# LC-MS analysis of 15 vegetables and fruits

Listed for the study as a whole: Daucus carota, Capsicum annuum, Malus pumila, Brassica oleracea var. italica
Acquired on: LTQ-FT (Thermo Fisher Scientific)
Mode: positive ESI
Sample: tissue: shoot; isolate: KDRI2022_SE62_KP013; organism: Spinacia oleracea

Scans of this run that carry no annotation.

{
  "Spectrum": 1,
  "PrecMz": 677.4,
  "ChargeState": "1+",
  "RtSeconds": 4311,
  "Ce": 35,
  "peak_list": {"335.5": 501, "437.2": 96, "495.3": 75, "497.2": 182, "521.3": 512, "555.2": 437, "564.4": 127, "585.6": 144, "608.8": 193, "617.5": 317, "619.0": 367, "624.4": 153, "628.7": 331, "642.4": 171, "646.3": 578, "660.5": 1000, "661.3": 121}
}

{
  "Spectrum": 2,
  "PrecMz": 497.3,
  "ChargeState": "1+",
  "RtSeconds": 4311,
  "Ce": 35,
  "peak_list": {"173.0": 87, "185.1": 67, "187.1": 86, "199.2": 52, "201.1": 62, "213.1": 63, "243.2": 121, "259.2": 55, "261.2": 194, "279.2": 80, "303.3": 103, "317.3": 69, "327.4": 90, "333.2": 92, "335.2": 1000, "341.2": 67, "345.3": 76, "351.3": 213, "369.3": 236, "377.3": 70, "387.4": 83, "389.4": 55, "405.3": 136, "419.3": 70, "443.3": 402, "461.3": 288, "478.8": 60, "479.4": 476}
}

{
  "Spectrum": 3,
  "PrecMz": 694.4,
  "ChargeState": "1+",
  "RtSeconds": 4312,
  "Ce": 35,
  "peak_list": {"247.2": 721, "273.9": 143, "305.2": 269, "328.0": 377, "353.4": 328, "473.1": 467, "475.0": 1000, "490.3": 440, "502.9": 669, "521.1": 370, "528.3": 611, "557.4": 408, "637.6": 216, "652.1": 396, "667.4": 235, "677.5": 378, "694.1": 270}
}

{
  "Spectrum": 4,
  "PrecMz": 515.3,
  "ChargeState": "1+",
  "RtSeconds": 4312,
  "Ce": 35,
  "peak_list": {"243.2": 20, "258.3": 24, "261.2": 29, "335.3": 23, "353.3": 200, "363.3": 22, "377.3": 36, "395.4": 21, "405.3": 84, "419.4": 115, "423.2": 76, "425.6": 25, "437.4": 58, "443.3": 64, "449.2": 25, "461.4": 257, "479.3": 193, "497.3": 1000}
}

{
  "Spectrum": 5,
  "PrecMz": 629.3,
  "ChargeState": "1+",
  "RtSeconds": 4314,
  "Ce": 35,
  "peak_list": {"460.2": 29, "474.2": 30, "492.2": 43, "506.2": 91, "597.2": 1000}
}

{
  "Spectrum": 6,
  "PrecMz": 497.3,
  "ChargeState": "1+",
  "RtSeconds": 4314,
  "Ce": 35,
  "peak_list": {"159.0": 61, "173.1": 70, "187.0": 64, "199.1": 65, "201.1": 68, "243.1": 114, "261.2": 202, "277.3": 60, "285.2": 62, "303.3": 116, "315.2": 95, "317.3": 100, "327.3": 85, "333.3": 77, "335.2": 1000, "341.3": 70, "345.3": 88, "351.2": 201, "363.2": 64, "369.3": 270, "377.2": 96, "387.2": 91, "405.3": 149, "419.3": 67, "425.3": 76, "443.3": 488, "461.2": 425, "479.3": 630}
}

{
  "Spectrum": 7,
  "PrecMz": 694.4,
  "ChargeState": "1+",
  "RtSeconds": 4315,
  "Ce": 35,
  "peak_list": {"329.3": 550, "351.4": 1000, "381.5": 416, "452.4": 121, "522.1": 162, "530.3": 323, "542.4": 418, "563.5": 162, "566.3": 542, "594.4": 205, "622.9": 129, "649.5": 561, "655.5": 346, "658.4": 465, "662.9": 537, "665.0": 148, "666.3": 400, "668.0": 306, "677.0": 500, "677.6": 413}
}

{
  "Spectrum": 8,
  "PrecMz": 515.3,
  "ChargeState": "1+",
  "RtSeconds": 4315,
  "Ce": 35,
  "peak_list": {"258.4": 21, "261.2": 37, "279.4": 23, "335.2": 33, "351.2": 28, "353.2": 208, "369.3": 27, "387.3": 28, "395.2": 55, "405.3": 69, "419.3": 195, "423.2": 46, "437.3": 69, "443.3": 62, "454.4": 21, "461.2": 162, "479.2": 189, "497.2": 1000}
}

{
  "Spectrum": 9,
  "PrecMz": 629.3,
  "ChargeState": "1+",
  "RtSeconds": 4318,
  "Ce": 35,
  "peak_list": {"460.2": 33, "474.1": 35, "492.3": 66, "506.2": 117, "579.3": 20, "597.2": 1000}
}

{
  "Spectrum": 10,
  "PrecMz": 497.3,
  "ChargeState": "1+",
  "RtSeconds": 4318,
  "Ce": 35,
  "peak_list": {"159.0": 69, "173.0": 76, "183.0": 57, "185.1": 68, "187.1": 68, "201.1": 70, "243.2": 105, "259.3": 80, "261.2": 231, "303.2": 107, "315.3": 68, "317.3": 93, "327.3": 64, "333.2": 71, "335.2": 1000, "341.2": 86, "345.3": 86, "351.3": 173, "363.2": 67, "369.4": 245, "377.4": 92, "387.3": 127, "405.3": 138, "425.4": 68, "431.2": 59, "443.3": 458, "461.2": 365, "479.2": 550}
}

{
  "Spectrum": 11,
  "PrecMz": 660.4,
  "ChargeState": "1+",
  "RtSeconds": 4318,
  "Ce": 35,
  "peak_list": {"262.2": 131, "303.3": 176, "315.3": 115, "334.2": 156, "335.3": 450, "336.2": 740, "342.3": 144, "351.3": 326, "352.2": 364, "369.2": 258, "370.3": 432, "377.3": 203, "378.3": 311, "387.2": 191, "388.3": 179, "406.3": 160, "420.3": 217, "426.3": 152, "443.3": 458, "444.4": 975, "461.3": 278, "462.3": 802, "479.3": 543, "480.4": 1000, "497.2": 182, "498.2": 305, "629.2": 145, "642.2": 125}
}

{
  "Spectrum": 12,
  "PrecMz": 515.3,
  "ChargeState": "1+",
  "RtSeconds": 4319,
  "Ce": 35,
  "peak_list": {"243.1": 33, "261.2": 47, "279.3": 22, "335.2": 27, "353.3": 222, "387.5": 34, "405.3": 80, "419.4": 100, "437.4": 87, "443.3": 48, "461.2": 73, "479.2": 144, "497.2": 1000, "497.9": 21}
}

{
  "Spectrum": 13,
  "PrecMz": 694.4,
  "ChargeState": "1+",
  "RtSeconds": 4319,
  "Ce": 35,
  "peak_list": {"335.1": 972, "345.2": 368, "350.3": 868, "354.2": 217, "367.1": 252, "475.3": 758, "502.9": 522, "503.7": 264, "533.1": 722, "537.3": 547, "540.3": 136, "621.2": 1000, "631.1": 587, "651.3": 193, "659.6": 427, "662.7": 169, "667.9": 138, "676.4": 171}
}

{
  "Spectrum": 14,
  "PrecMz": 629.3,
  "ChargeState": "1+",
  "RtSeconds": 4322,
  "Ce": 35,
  "peak_list": {"460.2": 41, "474.3": 41, "492.2": 69, "506.2": 127, "597.2": 1000}
}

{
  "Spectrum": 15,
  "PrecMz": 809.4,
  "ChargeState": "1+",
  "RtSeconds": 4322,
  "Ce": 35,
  "peak_list": {"251.2": 302, "279.1": 134, "323.3": 133, "324.6": 162, "335.1": 365, "336.5": 214, "353.2": 1000, "354.4": 238, "375.2": 334, "423.2": 117, "437.2": 195, "492.3": 511, "497.3": 489, "498.4": 523, "501.1": 225, "582.2": 306, "646.3": 414, "653.6": 147, "659.3": 117, "677.4": 312, "679.1": 127, "697.7": 386, "715.1": 188, "723.9": 276, "733.1": 364, "763.3": 265, "773.3": 625, "791.0": 472}
}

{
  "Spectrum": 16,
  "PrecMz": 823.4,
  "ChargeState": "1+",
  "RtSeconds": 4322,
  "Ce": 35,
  "peak_list": {"249.0": 463, "262.0": 401, "265.7": 507, "336.8": 399, "369.2": 616, "379.0": 362, "383.5": 368, "407.5": 505, "413.5": 496, "421.5": 600, "433.4": 556, "444.6": 448, "462.4": 660, "479.3": 692, "480.5": 578, "502.4": 495, "642.0": 918, "646.3": 395, "660.3": 469, "674.6": 461, "699.1": 457, "701.3": 1000, "729.3": 424, "737.6": 364, "747.0": 536, "776.9": 401, "791.1": 799, "805.3": 689}
}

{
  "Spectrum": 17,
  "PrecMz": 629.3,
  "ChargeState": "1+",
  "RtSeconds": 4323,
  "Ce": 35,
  "peak_list": {"461.2": 36, "475.2": 27, "493.2": 45, "506.3": 33, "507.2": 76, "597.4": 179, "598.2": 1000}
}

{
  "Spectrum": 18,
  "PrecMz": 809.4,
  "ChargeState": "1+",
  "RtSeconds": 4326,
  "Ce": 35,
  "peak_list": {"229.1": 214, "262.6": 111, "296.7": 90, "330.0": 125, "333.6": 362, "335.5": 147, "349.3": 163, "353.2": 522, "379.4": 177, "397.4": 97, "406.1": 117, "424.3": 125, "429.1": 197, "455.6": 122, "461.0": 136, "462.3": 208, "473.3": 292, "497.3": 1000, "498.0": 192, "515.0": 152, "667.2": 400, "671.6": 128, "695.4": 176, "715.2": 96, "773.4": 283, "777.1": 141, "791.1": 263, "792.3": 214}
}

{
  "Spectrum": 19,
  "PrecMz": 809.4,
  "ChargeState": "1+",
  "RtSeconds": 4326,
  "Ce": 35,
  "peak_list": {"277.0": 172, "409.7": 243, "436.3": 96, "437.3": 63, "439.2": 328, "442.2": 218, "458.2": 279, "472.1": 64, "497.5": 226, "506.3": 414, "627.1": 81, "629.0": 63, "660.3": 195, "661.1": 361, "668.5": 206, "690.3": 287, "696.3": 467, "711.6": 190, "752.6": 275, "767.1": 270, "792.0": 1000, "792.6": 228}
}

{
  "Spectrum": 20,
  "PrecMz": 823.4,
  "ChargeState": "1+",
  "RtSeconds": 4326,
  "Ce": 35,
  "peak_list": {"260.9": 178, "342.3": 55, "353.1": 101, "401.4": 78, "413.0": 216, "469.3": 61, "493.5": 154, "515.4": 242, "543.3": 141, "585.0": 144, "590.5": 56, "661.2": 49, "662.1": 250, "692.2": 155, "702.3": 44, "764.9": 49, "788.4": 230, "791.6": 165, "792.3": 286, "806.2": 1000, "807.1": 131}
}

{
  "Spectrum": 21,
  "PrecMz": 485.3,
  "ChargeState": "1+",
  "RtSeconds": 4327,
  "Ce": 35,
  "peak_list": {"155.0": 190, "179.1": 286, "205.1": 93, "214.7": 204, "223.9": 188, "225.2": 221, "231.4": 114, "235.2": 114, "311.3": 136, "313.4": 182, "329.4": 208, "331.2": 103, "349.2": 140, "359.7": 92, "373.4": 110, "385.0": 448, "387.4": 159, "410.1": 121, "413.4": 158, "425.5": 92, "426.3": 158, "438.9": 110, "441.0": 111, "454.0": 458, "458.3": 125, "467.4": 1000, "475.9": 522, "485.1": 174}
}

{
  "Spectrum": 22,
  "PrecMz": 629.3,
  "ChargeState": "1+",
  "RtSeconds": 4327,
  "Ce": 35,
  "peak_list": {"461.3": 29, "475.2": 27, "493.2": 55, "506.1": 30, "507.2": 90, "580.3": 20, "597.3": 123, "598.2": 1000}
}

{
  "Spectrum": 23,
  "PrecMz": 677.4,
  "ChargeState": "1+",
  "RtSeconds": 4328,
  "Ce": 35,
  "peak_list": {"193.1": 77, "261.3": 61, "329.1": 60, "452.6": 66, "479.2": 62, "480.2": 60, "496.2": 188, "498.1": 82, "501.9": 95, "505.2": 63, "507.6": 67, "522.4": 100, "538.2": 130, "599.4": 104, "606.3": 86, "617.2": 245, "626.8": 118, "627.8": 166, "631.0": 244, "632.2": 102, "640.8": 61, "642.7": 156, "644.9": 484, "645.6": 162, "646.3": 90, "652.3": 67, "659.2": 1000, "660.2": 890}
}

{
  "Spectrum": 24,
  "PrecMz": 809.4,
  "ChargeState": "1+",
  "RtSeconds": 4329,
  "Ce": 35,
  "peak_list": {"261.2": 258, "326.0": 71, "335.2": 54, "353.2": 503, "394.1": 64, "437.3": 106, "445.4": 52, "454.8": 72, "455.6": 122, "462.6": 58, "463.3": 58, "480.4": 87, "496.8": 412, "497.4": 166, "498.4": 163, "541.2": 144, "629.2": 54, "643.2": 135, "660.0": 95, "677.4": 54, "715.0": 71, "733.2": 480, "749.2": 124, "750.2": 233, "763.0": 114, "773.1": 196, "774.5": 78, "791.1": 1000}
}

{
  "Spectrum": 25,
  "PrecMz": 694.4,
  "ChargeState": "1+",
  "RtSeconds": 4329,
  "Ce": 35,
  "peak_list": {"243.2": 62, "261.2": 323, "293.2": 25, "303.2": 23, "335.2": 77, "353.3": 968, "358.4": 44, "369.5": 27, "436.1": 29, "448.6": 23, "461.2": 40, "479.2": 40, "497.3": 1000, "514.3": 66, "515.0": 197, "531.6": 26, "541.3": 28, "563.1": 31, "659.1": 757, "660.0": 26, "661.2": 40, "662.4": 34, "663.2": 62, "668.7": 59, "675.2": 72, "676.2": 173, "676.9": 383, "684.9": 27}
}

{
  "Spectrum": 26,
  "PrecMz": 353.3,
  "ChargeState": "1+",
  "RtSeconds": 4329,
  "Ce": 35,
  "peak_list": {"135.0": 24, "147.0": 27, "149.0": 34, "159.0": 27, "161.0": 25, "163.1": 72, "173.1": 39, "177.2": 32, "187.1": 40, "243.2": 354, "261.2": 1000, "263.3": 32, "279.2": 83, "317.3": 52, "335.3": 499}
}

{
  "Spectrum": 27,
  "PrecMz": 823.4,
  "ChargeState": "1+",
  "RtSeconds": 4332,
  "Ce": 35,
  "peak_list": {"272.1": 97, "350.4": 135, "387.1": 274, "423.4": 141, "428.2": 248, "489.3": 181, "497.0": 161, "566.5": 272, "582.0": 93, "584.2": 399, "621.2": 219, "642.5": 114, "649.2": 168, "677.4": 237, "702.1": 157, "744.8": 126, "746.5": 231, "748.2": 127, "759.6": 152, "762.8": 176, "783.9": 337, "792.2": 542, "805.5": 474, "806.3": 1000}
}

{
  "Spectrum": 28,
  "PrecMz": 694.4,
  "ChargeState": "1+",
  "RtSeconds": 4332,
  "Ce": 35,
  "peak_list": {"213.2": 42, "239.1": 38, "243.3": 117, "261.1": 188, "291.0": 36, "311.2": 27, "320.2": 31, "335.2": 167, "353.3": 1000, "383.4": 59, "384.3": 49, "405.2": 50, "443.2": 84, "497.2": 924, "514.0": 145, "514.9": 209, "522.2": 53, "523.3": 42, "549.3": 33, "576.4": 31, "595.4": 40, "619.3": 48, "648.2": 36, "650.2": 54, "659.2": 575, "675.2": 34, "676.1": 43, "676.8": 934}
}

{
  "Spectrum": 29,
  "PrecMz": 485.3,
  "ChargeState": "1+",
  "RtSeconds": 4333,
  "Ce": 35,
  "peak_list": {"159.1": 181, "179.2": 237, "211.2": 138, "221.4": 166, "225.2": 350, "247.9": 152, "248.9": 215, "258.3": 238, "287.9": 280, "301.3": 692, "318.3": 166, "331.4": 256, "339.1": 275, "353.2": 397, "379.3": 467, "385.4": 365, "398.4": 552, "408.1": 308, "411.2": 1000, "442.2": 607, "448.7": 244, "450.3": 809, "453.4": 484, "458.3": 288, "467.1": 318, "471.5": 382}
}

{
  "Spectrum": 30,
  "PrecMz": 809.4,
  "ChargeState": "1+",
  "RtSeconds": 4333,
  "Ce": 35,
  "peak_list": {"334.8": 62, "367.3": 133, "393.4": 294, "405.3": 671, "437.1": 62, "438.3": 94, "450.2": 128, "457.6": 128, "492.7": 203, "611.2": 285, "625.0": 120, "647.6": 211, "671.8": 118, "683.4": 104, "693.7": 251, "710.0": 542, "712.5": 128, "721.6": 217, "739.6": 321, "751.3": 110, "758.1": 160, "765.0": 169, "774.2": 195, "778.4": 538, "792.0": 1000, "793.3": 102}
}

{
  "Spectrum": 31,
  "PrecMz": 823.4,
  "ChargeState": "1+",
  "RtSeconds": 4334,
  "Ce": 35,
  "peak_list": {"318.1": 234, "420.1": 313, "429.4": 159, "452.5": 183, "458.0": 106, "504.6": 214, "569.4": 474, "584.1": 348, "586.3": 169, "643.4": 256, "661.8": 506, "662.7": 277, "669.5": 454, "701.4": 206, "721.9": 173, "730.1": 434, "741.5": 357, "748.3": 606, "752.1": 548, "760.7": 532, "787.7": 357, "792.2": 558, "806.3": 1000, "807.0": 137}
}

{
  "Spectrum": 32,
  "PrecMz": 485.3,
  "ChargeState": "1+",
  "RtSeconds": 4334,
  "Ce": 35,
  "peak_list": {"185.2": 532, "240.0": 476, "244.3": 255, "263.0": 217, "277.4": 527, "280.9": 199, "289.0": 329, "313.3": 225, "325.0": 1000, "331.4": 569, "333.3": 218, "335.0": 333, "353.6": 458, "374.2": 199, "385.1": 621, "393.4": 218, "397.3": 241, "403.4": 273, "415.7": 346, "416.8": 223, "418.1": 365, "425.1": 753, "428.2": 199, "443.4": 667, "450.4": 201, "467.2": 725, "468.4": 295, "472.3": 669}
}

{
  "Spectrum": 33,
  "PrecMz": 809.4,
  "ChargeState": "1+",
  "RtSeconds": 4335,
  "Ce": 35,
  "peak_list": {"439.3": 610, "483.6": 265, "504.4": 484, "567.2": 362, "608.9": 240, "614.0": 180, "621.4": 208, "680.2": 423, "711.6": 235, "716.2": 884, "757.4": 241, "765.7": 1000, "792.3": 657, "793.4": 938}
}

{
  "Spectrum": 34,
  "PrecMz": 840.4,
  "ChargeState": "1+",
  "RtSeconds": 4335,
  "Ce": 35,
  "peak_list": {"345.0": 72, "365.1": 64, "395.2": 159, "405.4": 183, "411.4": 61, "413.4": 185, "423.3": 286, "425.3": 136, "433.2": 107, "441.3": 571, "451.3": 254, "469.2": 1000, "487.0": 250, "683.2": 127, "701.2": 692, "703.2": 151, "711.3": 77, "729.0": 559, "746.9": 628, "759.2": 78, "777.1": 316, "779.3": 62, "787.0": 60, "804.6": 117, "805.3": 237, "821.4": 91, "822.2": 89, "823.0": 484}
}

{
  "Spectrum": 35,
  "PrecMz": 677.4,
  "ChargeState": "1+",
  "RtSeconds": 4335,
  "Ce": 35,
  "peak_list": {"257.2": 66, "347.3": 85, "356.4": 65, "487.1": 57, "492.0": 77, "506.5": 84, "515.4": 124, "520.3": 102, "524.1": 89, "555.5": 63, "576.3": 97, "584.9": 88, "588.7": 100, "598.5": 73, "599.1": 65, "605.3": 105, "609.3": 64, "613.2": 77, "617.4": 283, "628.6": 66, "631.0": 182, "641.3": 168, "643.1": 134, "645.3": 396, "659.3": 1000, "660.2": 310, "661.2": 81, "668.9": 102}
}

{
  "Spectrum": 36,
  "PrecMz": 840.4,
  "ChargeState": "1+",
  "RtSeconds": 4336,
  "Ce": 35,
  "peak_list": {"299.3": 68, "365.1": 45, "395.3": 43, "405.2": 91, "413.3": 89, "423.3": 558, "425.3": 79, "433.4": 82, "441.1": 244, "451.2": 276, "469.3": 1000, "487.0": 88, "683.1": 153, "685.3": 50, "701.2": 537, "703.2": 71, "711.3": 71, "728.6": 86, "729.3": 340, "746.3": 150, "746.9": 449, "759.3": 79, "776.6": 85, "777.3": 343, "803.9": 44, "805.0": 247, "822.4": 191, "823.2": 216}
}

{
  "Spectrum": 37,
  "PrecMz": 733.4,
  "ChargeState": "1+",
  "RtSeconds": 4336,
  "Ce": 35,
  "peak_list": {"389.3": 22, "407.5": 28, "409.4": 23, "435.2": 211, "437.2": 30, "453.2": 206, "455.2": 44, "566.8": 33, "629.3": 34, "630.0": 21, "669.0": 126, "687.1": 213, "688.9": 21, "697.2": 68, "701.1": 20, "715.2": 1000}
}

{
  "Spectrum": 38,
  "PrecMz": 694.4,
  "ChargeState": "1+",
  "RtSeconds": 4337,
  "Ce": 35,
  "peak_list": {"243.1": 85, "261.3": 62, "297.3": 61, "319.3": 53, "321.2": 56, "335.2": 211, "350.0": 61, "353.2": 925, "420.1": 78, "496.7": 149, "497.4": 1000, "514.8": 346, "535.5": 130, "583.6": 67, "592.7": 89, "596.3": 125, "607.0": 113, "616.4": 173, "648.3": 159, "649.0": 58, "657.6": 88, "659.2": 751, "662.2": 118, "663.1": 196, "675.3": 263, "676.3": 387, "677.0": 300, "679.6": 68}
}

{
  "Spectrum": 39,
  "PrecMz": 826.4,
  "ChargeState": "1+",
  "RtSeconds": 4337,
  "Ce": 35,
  "peak_list": {"341.9": 97, "391.6": 77, "396.4": 70, "409.2": 296, "437.3": 604, "441.2": 88, "453.1": 78, "455.3": 1000, "493.4": 66, "633.1": 92, "664.4": 145, "669.4": 50, "671.2": 100, "683.3": 44, "686.5": 52, "687.1": 150, "696.4": 112, "715.3": 409, "725.0": 79, "733.0": 489, "733.6": 38, "745.2": 422, "763.2": 156, "772.9": 58, "789.9": 67, "790.6": 130, "797.6": 83, "809.0": 194}
}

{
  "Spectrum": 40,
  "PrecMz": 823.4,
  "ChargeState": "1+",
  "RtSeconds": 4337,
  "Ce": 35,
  "peak_list": {"281.2": 121, "304.2": 285, "365.6": 103, "429.6": 423, "453.3": 112, "484.4": 123, "537.4": 208, "645.5": 402, "662.9": 188, "694.8": 206, "709.5": 150, "734.7": 368, "747.8": 135, "761.7": 314, "765.5": 187, "776.9": 331, "787.0": 482, "806.3": 94, "807.3": 1000}
}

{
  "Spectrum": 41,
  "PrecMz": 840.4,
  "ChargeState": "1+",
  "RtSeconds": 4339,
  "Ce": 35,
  "peak_list": {"283.1": 37, "345.2": 58, "395.5": 62, "405.2": 83, "411.4": 37, "413.4": 164, "421.1": 76, "423.3": 284, "425.2": 100, "433.2": 89, "441.1": 322, "451.0": 232, "469.2": 1000, "486.9": 137, "657.2": 40, "685.0": 62, "700.7": 117, "701.4": 568, "703.2": 68, "711.4": 39, "728.1": 41, "729.0": 307, "747.0": 477, "759.2": 97, "777.0": 339, "804.6": 75, "805.3": 279, "822.8": 403}
}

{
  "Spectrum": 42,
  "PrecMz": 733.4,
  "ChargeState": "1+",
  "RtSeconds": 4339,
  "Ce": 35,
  "peak_list": {"216.2": 21, "389.3": 36, "407.4": 86, "409.3": 42, "434.7": 42, "435.4": 192, "437.5": 25, "449.4": 28, "453.3": 98, "455.2": 90, "570.2": 26, "571.3": 26, "629.0": 27, "630.2": 34, "641.4": 30, "651.4": 40, "669.0": 151, "687.2": 409, "697.2": 105, "701.2": 35, "714.5": 102, "715.2": 1000}
}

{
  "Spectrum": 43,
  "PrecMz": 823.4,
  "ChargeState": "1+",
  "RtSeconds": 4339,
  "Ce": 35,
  "peak_list": {"271.0": 119, "315.1": 494, "357.2": 228, "382.1": 259, "419.2": 526, "448.2": 456, "472.9": 154, "595.3": 430, "639.1": 913, "645.0": 290, "703.4": 495, "761.5": 503, "779.1": 1000, "783.2": 508, "793.1": 503, "806.5": 556, "807.7": 448}
}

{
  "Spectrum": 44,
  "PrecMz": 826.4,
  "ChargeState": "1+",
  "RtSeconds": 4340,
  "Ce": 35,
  "peak_list": {"321.3": 66, "370.2": 69, "391.7": 74, "409.4": 376, "414.3": 96, "435.5": 63, "437.3": 555, "455.4": 431, "470.2": 65, "492.4": 96, "628.3": 82, "669.1": 190, "671.5": 219, "677.4": 94, "684.6": 67, "696.9": 68, "714.2": 68, "715.4": 177, "733.0": 789, "745.1": 174, "755.3": 64, "768.0": 61, "773.1": 134, "782.3": 59, "790.0": 64, "791.1": 1000, "807.9": 465, "808.7": 295}
}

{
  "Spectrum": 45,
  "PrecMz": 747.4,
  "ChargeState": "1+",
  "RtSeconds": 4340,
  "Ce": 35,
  "peak_list": {"268.1": 40, "279.9": 57, "281.6": 40, "335.4": 35, "352.6": 45, "391.4": 131, "392.3": 84, "395.4": 66, "405.5": 90, "409.3": 38, "413.1": 110, "420.1": 36, "423.3": 236, "451.2": 98, "469.3": 47, "490.8": 50, "585.2": 61, "621.3": 36, "653.4": 41, "664.9": 43, "683.3": 198, "684.7": 37, "697.2": 37, "701.2": 1000, "703.0": 37, "711.1": 97, "714.6": 116, "729.1": 715}
}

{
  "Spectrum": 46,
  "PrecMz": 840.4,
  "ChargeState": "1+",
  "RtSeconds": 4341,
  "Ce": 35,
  "peak_list": {"377.2": 265, "394.3": 150, "405.4": 171, "406.2": 344, "423.3": 651, "424.3": 557, "426.4": 190, "441.0": 375, "442.1": 550, "451.3": 421, "452.4": 606, "469.3": 829, "470.1": 1000, "488.1": 306, "701.3": 406, "702.2": 820, "712.2": 225, "729.5": 186, "730.2": 727, "731.4": 352, "746.2": 231, "746.9": 388, "747.7": 245, "748.3": 589, "778.1": 654, "806.1": 611, "822.5": 258, "823.6": 249}
}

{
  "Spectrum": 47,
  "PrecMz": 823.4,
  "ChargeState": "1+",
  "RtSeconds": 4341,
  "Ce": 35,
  "peak_list": {"273.1": 619, "324.5": 314, "498.4": 517, "511.2": 169, "599.0": 546, "609.6": 945, "630.6": 304, "659.2": 200, "662.9": 590, "663.5": 578, "726.1": 300, "731.3": 371, "732.4": 440, "738.4": 356, "749.0": 1000, "781.2": 402, "788.5": 613, "791.8": 215, "793.3": 540, "806.6": 446}
}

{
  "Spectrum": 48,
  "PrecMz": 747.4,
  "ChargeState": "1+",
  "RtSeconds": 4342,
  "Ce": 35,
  "peak_list": {"405.4": 127, "413.1": 47, "423.3": 138, "425.3": 44, "435.4": 62, "451.4": 83, "469.3": 79, "487.1": 43, "494.4": 41, "497.1": 40, "499.4": 42, "592.8": 57, "621.3": 57, "626.6": 85, "631.2": 38, "635.4": 39, "646.5": 41, "655.4": 47, "669.4": 42, "673.5": 98, "683.2": 114, "684.5": 81, "685.3": 97, "701.2": 1000, "711.5": 44, "715.0": 44, "729.0": 572, "729.7": 114}
}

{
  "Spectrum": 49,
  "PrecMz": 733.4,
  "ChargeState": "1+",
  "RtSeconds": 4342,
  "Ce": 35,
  "peak_list": {"227.3": 21, "247.2": 25, "251.3": 29, "275.0": 21, "301.0": 21, "337.4": 21, "341.3": 23, "389.3": 93, "407.2": 41, "409.3": 22, "411.2": 21, "435.4": 180, "437.5": 75, "441.5": 24, "453.2": 260, "455.4": 76, "461.3": 26, "641.3": 69, "643.4": 37, "651.4": 41, "659.5": 29, "667.2": 23, "669.3": 159, "671.5": 22, "687.1": 284, "697.1": 52, "697.7": 23, "715.2": 1000}
}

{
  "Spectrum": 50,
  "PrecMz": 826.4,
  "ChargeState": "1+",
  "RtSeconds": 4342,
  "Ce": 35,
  "peak_list": {"261.2": 72, "315.2": 65, "381.3": 59, "391.5": 121, "409.2": 195, "437.3": 462, "453.5": 61, "455.2": 471, "491.3": 99, "512.4": 70, "527.3": 59, "651.2": 111, "655.3": 69, "669.2": 109, "679.6": 95, "686.8": 63, "699.3": 124, "715.1": 161, "732.1": 190, "733.0": 346, "735.6": 126, "745.3": 276, "747.2": 53, "762.0": 92, "791.0": 1000, "794.0": 100, "807.6": 72, "808.5": 185}
}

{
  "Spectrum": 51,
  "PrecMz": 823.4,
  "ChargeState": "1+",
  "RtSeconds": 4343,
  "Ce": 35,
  "peak_list": {"433.5": 192, "469.3": 106, "487.4": 316, "491.7": 175, "523.5": 126, "557.3": 128, "642.4": 106, "646.6": 97, "651.8": 142, "660.8": 307, "661.6": 144, "673.6": 164, "700.4": 141, "701.3": 288, "725.4": 168, "730.5": 190, "747.3": 474, "759.1": 107, "769.2": 91, "776.8": 947, "778.8": 90, "787.4": 95, "790.6": 738, "791.5": 289, "795.8": 104, "804.0": 253, "805.0": 1000, "813.9": 111}
}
